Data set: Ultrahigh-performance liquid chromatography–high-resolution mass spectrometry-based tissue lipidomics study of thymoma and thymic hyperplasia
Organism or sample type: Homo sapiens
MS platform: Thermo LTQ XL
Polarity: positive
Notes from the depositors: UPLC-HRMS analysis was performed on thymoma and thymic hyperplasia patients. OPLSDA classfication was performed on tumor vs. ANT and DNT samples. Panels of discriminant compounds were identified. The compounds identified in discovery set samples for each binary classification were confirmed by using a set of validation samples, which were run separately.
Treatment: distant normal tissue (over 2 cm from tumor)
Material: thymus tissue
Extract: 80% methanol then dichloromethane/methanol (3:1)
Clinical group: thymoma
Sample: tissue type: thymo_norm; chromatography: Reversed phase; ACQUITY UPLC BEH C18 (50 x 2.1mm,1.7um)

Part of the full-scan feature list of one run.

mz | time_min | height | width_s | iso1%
524.429 | 1.56 | 2.6e3 | 6 | -
634.442 | 1.58 | 2.1e4 | 10 | 65
978.663 | 1.58 | 1.0e4 | 7 | 53
656.530 | 1.58 | 3.0e3 | 8 | 66
908.253 | 1.58 | 2.5e3 | 37 | -
625.438 | 1.59 | 5.9e4 | 8 | 58
627.453 | 1.59 | 1.2e4 | 8 | 64
113.070 | 1.59 | 6.0e3 | 35 | -
586.491 | 1.59 | 4.2e3 | 7 | 45
395.398 | 1.61 | 1.1e4 | 6 | 19
703.505 | 1.61 | 1.1e4 | 8 | 80
221.060 | 1.61 | 1.0e4 | 26 | -
384.934 | 1.61 | 7.1e3 | 20 | -
356.939 | 1.61 | 2.6e3 | 23 | -
116.143 | 1.63 | 3.3e4 | 39 | -
681.492 | 1.63 | 1.1e4 | 8 | 85
294.982 | 1.63 | 4.5e3 | 21 | -
145.169 | 1.65 | 7.9e4 | 18 | -
103.122 | 1.65 | 2.8e4 | 37 | -
367.367 | 1.65 | 6.4e3 | 7 | -
612.501 | 1.65 | 3.8e3 | 8 | 48
806.551 | 1.65 | 3.4e3 | 20 | -
143.154 | 1.67 | 1.1e4 | 19 | -
612.429 | 1.67 | 7.3e3 | 14 | 57
196.154 | 1.67 | 7.1e3 | 21 | -
175.163 | 1.67 | 4.8e3 | 28 | -
231.971 | 1.67 | 2.9e3 | 35 | -
603.425 | 1.69 | 7.1e4 | 8 | 54
324.216 | 1.69 | 2.8e4 | 20 | 12
605.440 | 1.69 | 2.0e4 | 7 | 48
659.479 | 1.69 | 1.7e4 | 7 | 63
1188.815 | 1.69 | 1.3e4 | 9 | 57
378.999 | 1.69 | 3.1e3 | 21 | -
1192.849 | 1.69 | 3.0e3 | 9 | 65
414.356 | 1.69 | 2.5e3 | 7 | -
637.466 | 1.71 | 1.5e4 | 7 | 53
459.413 | 1.71 | 4.0e3 | 7 | -
568.475 | 1.71 | 3.8e3 | 8 | -
143.081 | 1.71 | 3.2e3 | 12 | -
500.465 | 1.73 | 2.7e4 | 7 | 22
486.392 | 1.73 | 2.6e4 | 6 | 23
470.361 | 1.73 | 5.6e3 | 6 | -
478.408 | 1.73 | 4.2e3 | 8 | -
169.088 | 1.73 | 4.2e3 | 6 | -
125.986 | 1.75 | 1.9e4 | 39 | -
615.453 | 1.75 | 1.2e4 | 8 | 74
441.334 | 1.75 | 6.6e3 | 7 | -
540.423 | 1.75 | 6.4e3 | 11 | 31
450.377 | 1.75 | 5.1e3 | 8 | -
423.324 | 1.75 | 4.6e3 | 7 | -
442.343 | 1.75 | 3.2e3 | 8 | -
447.325 | 1.76 | 2.6e4 | 7 | 13
387.267 | 1.76 | 1.2e4 | 7 | 13
790.556 | 1.76 | 6.5e3 | 8 | -
657.557 | 1.76 | 4.8e3 | 6 | -
329.352 | 1.76 | 3.9e3 | 9 | -
512.391 | 1.76 | 3.9e3 | 7 | -
524.450 | 1.76 | 3.5e3 | 8 | -
425.303 | 1.76 | 3.5e3 | 8 | -
597.503 | 1.76 | 3.0e3 | 5 | -
483.171 | 1.76 | 2.5e3 | 6 | -
284.294 | 1.78 | 6.8e4 | 7 | 12
167.012 | 1.78 | 5.8e4 | 94 | -
186.043 | 1.78 | 4.9e4 | 105 | -
581.412 | 1.78 | 4.2e4 | 8 | 55
567.580 | 1.78 | 2.1e4 | 6 | 23
1144.790 | 1.78 | 1.7e4 | 9 | 60
583.427 | 1.78 | 1.3e4 | 8 | 58
122.096 | 1.78 | 1.1e4 | 22 | -
1148.822 | 1.78 | 7.4e3 | 8 | 74
461.189 | 1.78 | 7.1e3 | 9 | 23
301.321 | 1.78 | 4.5e3 | 6 | -
671.422 | 1.78 | 3.8e3 | 5 | -
521.245 | 1.78 | 3.7e3 | 9 | -
409.413 | 1.78 | 3.6e3 | 6 | -
171.991 | 1.80 | 4.7e3 | 23 | -
310.310 | 1.82 | 7.8e4 | 8 | 13
593.596 | 1.82 | 3.2e4 | 6 | 35
593.439 | 1.82 | 1.1e4 | 8 | 49
550.444 | 1.82 | 7.7e3 | 6 | 29
413.264 | 1.82 | 4.7e3 | 7 | -
619.611 | 1.84 | 2.0e4 | 7 | 38
355.367 | 1.84 | 8.7e3 | 7 | 25
571.426 | 1.84 | 8.3e3 | 10 | 107
473.339 | 1.84 | 6.9e3 | 7 | -
327.336 | 1.84 | 6.4e3 | 8 | 27
487.203 | 1.84 | 2.8e3 | 9 | -
556.169 | 1.86 | 7.4e3 | 7 | -
413.282 | 1.86 | 3.8e3 | 7 | -
1100.763 | 1.88 | 2.5e4 | 9 | 49
196.803 | 1.88 | 5.8e3 | 18 | -
459.413 | 1.88 | 3.6e3 | 9 | -
191.085 | 1.88 | 3.0e3 | 72 | -
480.423 | 1.88 | 2.8e3 | 8 | -
559.398 | 1.90 | 3.1e4 | 8 | 47
561.414 | 1.90 | 1.3e4 | 9 | 80
522.201 | 1.90 | 7.2e3 | 9 | -
198.696 | 1.90 | 3.6e3 | 28 | -
1104.794 | 1.92 | 9.2e3 | 10 | 83
381.383 | 1.93 | 7.5e4 | 6 | 14
549.413 | 1.93 | 1.0e4 | 8 | 60
527.401 | 1.93 | 8.3e3 | 8 | -
272.222 | 1.93 | 3.2e3 | 10 | -
353.352 | 1.97 | 3.6e4 | 7 | 12
645.627 | 1.97 | 1.5e4 | 8 | 30
764.595 | 1.97 | 2.6e3 | 6 | 70
527.903 | 1.99 | 4.6e3 | 8 | -
1036.767 | 1.99 | 4.4e3 | 8 | 62
371.314 | 1.99 | 4.2e3 | 8 | -
388.340 | 1.99 | 4.2e3 | 8 | -
358.307 | 1.99 | 3.3e3 | 7 | -
341.304 | 2.01 | 3.8e3 | 9 | -
416.371 | 2.01 | 3.7e3 | 9 | -
747.590 | 2.03 | 5.7e4 | 4 | 28
376.341 | 2.03 | 4.1e4 | 8 | 13
1056.738 | 2.03 | 3.4e4 | 9 | 51
1060.768 | 2.03 | 2.3e4 | 9 | 56
443.266 | 2.03 | 1.7e4 | 10 | 19
741.637 | 2.03 | 1.7e4 | 9 | -
381.296 | 2.03 | 1.7e4 | 4 | 16
763.562 | 2.03 | 1.7e4 | 7 | 42
563.257 | 2.03 | 1.4e4 | 10 | 28
475.283 | 2.03 | 8.5e3 | 10 | -
801.573 | 2.03 | 8.3e3 | 7 | 47
537.385 | 2.03 | 7.9e3 | 10 | 48
746.592 | 2.03 | 7.8e3 | 7 | -
857.547 | 2.03 | 7.2e3 | 7 | 58
809.566 | 2.03 | 6.2e3 | 7 | 46
992.743 | 2.03 | 6.2e3 | 8 | 59
739.604 | 2.03 | 4.4e3 | 4 | -
359.314 | 2.03 | 4.1e3 | 11 | -
1099.886 | 2.03 | 3.9e3 | 4 | 50
122.081 | 2.03 | 3.7e3 | 9 | -
825.531 | 2.03 | 3.6e3 | 6 | 51
654.329 | 2.03 | 3.0e3 | 12 | -
1169.852 | 2.03 | 2.9e3 | 6 | 69
429.278 | 2.05 | 8.1e4 | 10 | 14
489.335 | 2.05 | 4.6e4 | 10 | 18
539.401 | 2.05 | 6.6e3 | 9 | 54
505.388 | 2.05 | 6.0e3 | 9 | 58
605.303 | 2.05 | 5.1e3 | 11 | -
476.373 | 2.05 | 4.4e3 | 11 | -
236.167 | 2.05 | 3.7e3 | 10 | -
184.985 | 2.05 | 3.3e3 | 31 | -
903.554 | 2.05 | 3.1e3 | 8 | 80
1009.539 | 2.05 | 2.7e3 | 9 | -
871.537 | 2.05 | 2.5e3 | 7 | -
769.669 | 2.07 | 3.4e4 | 9 | -
182.985 | 2.07 | 3.7e3 | 25 | -
473.303 | 2.07 | 3.6e3 | 13 | -
430.368 | 2.07 | 3.6e3 | 10 | -
760.644 | 2.07 | 2.6e3 | 9 | 61
368.424 | 2.08 | 4.9e4 | 9 | 17
172.133 | 2.08 | 8.5e3 | 56 | -
788.675 | 2.08 | 7.6e3 | 11 | 57
196.803 | 2.08 | 5.9e3 | 15 | -
497.264 | 2.08 | 5.5e3 | 12 | 36
404.372 | 2.08 | 4.0e3 | 10 | -
948.716 | 2.10 | 6.4e3 | 9 | 59
503.407 | 2.10 | 3.6e3 | 14 | -
524.429 | 2.10 | 3.5e3 | 9 | -
479.371 | 2.10 | 3.1e3 | 7 | -
121.122 | 2.12 | 5.6e4 | 57 | -
504.404 | 2.12 | 1.7e4 | 8 | 17
483.375 | 2.12 | 5.8e3 | 7 | 54
506.418 | 2.12 | 4.5e3 | 9 | -
932.621 | 2.12 | 2.7e3 | 8 | -
1012.712 | 2.14 | 4.1e4 | 8 | 54
198.698 | 2.14 | 3.0e3 | 11 | -
960.652 | 2.14 | 2.7e3 | 9 | 88
854.616 | 2.14 | 2.5e3 | 7 | -
240.180 | 2.16 | 1.1e4 | 46 | -
114.091 | 2.16 | 7.7e3 | 66 | -
904.690 | 2.16 | 6.9e3 | 9 | 49
517.388 | 2.16 | 2.9e3 | 10 | 53
546.201 | 2.16 | 2.7e3 | 8 | -
1016.742 | 2.18 | 2.5e4 | 9 | 56
518.170 | 2.18 | 6.3e3 | 9 | 25
141.138 | 2.18 | 4.4e3 | 52 | -
515.371 | 2.18 | 2.7e3 | 7 | 60
478.175 | 2.20 | 4.6e3 | 7 | -
145.169 | 2.22 | 7.0e4 | 28 | -
111.091 | 2.22 | 3.8e4 | 65 | 4
194.060 | 2.22 | 5.4e3 | 64 | -
149.128 | 2.22 | 2.7e3 | 23 | -
125.107 | 2.24 | 2.6e4 | 93 | -
139.050 | 2.24 | 6.4e3 | 15 | -
184.073 | 2.24 | 5.2e3 | 54 | -
196.797 | 2.24 | 5.1e3 | 8 | -
218.060 | 2.24 | 3.3e3 | 99 | -
196.154 | 2.26 | 8.5e3 | 44 | -
860.663 | 2.26 | 7.5e3 | 8 | 52
378.999 | 2.26 | 3.6e3 | 43 | -
833.239 | 2.26 | 2.6e3 | 38 | -
100.111 | 2.27 | 2.4e4 | 94 | -
187.126 | 2.27 | 6.3e3 | 75 | -
131.117 | 2.27 | 3.6e3 | 38 | -
174.054 | 2.27 | 3.0e3 | 35 | -
968.685 | 2.29 | 3.2e4 | 8 | 56
194.117 | 2.29 | 6.4e3 | 44 | -
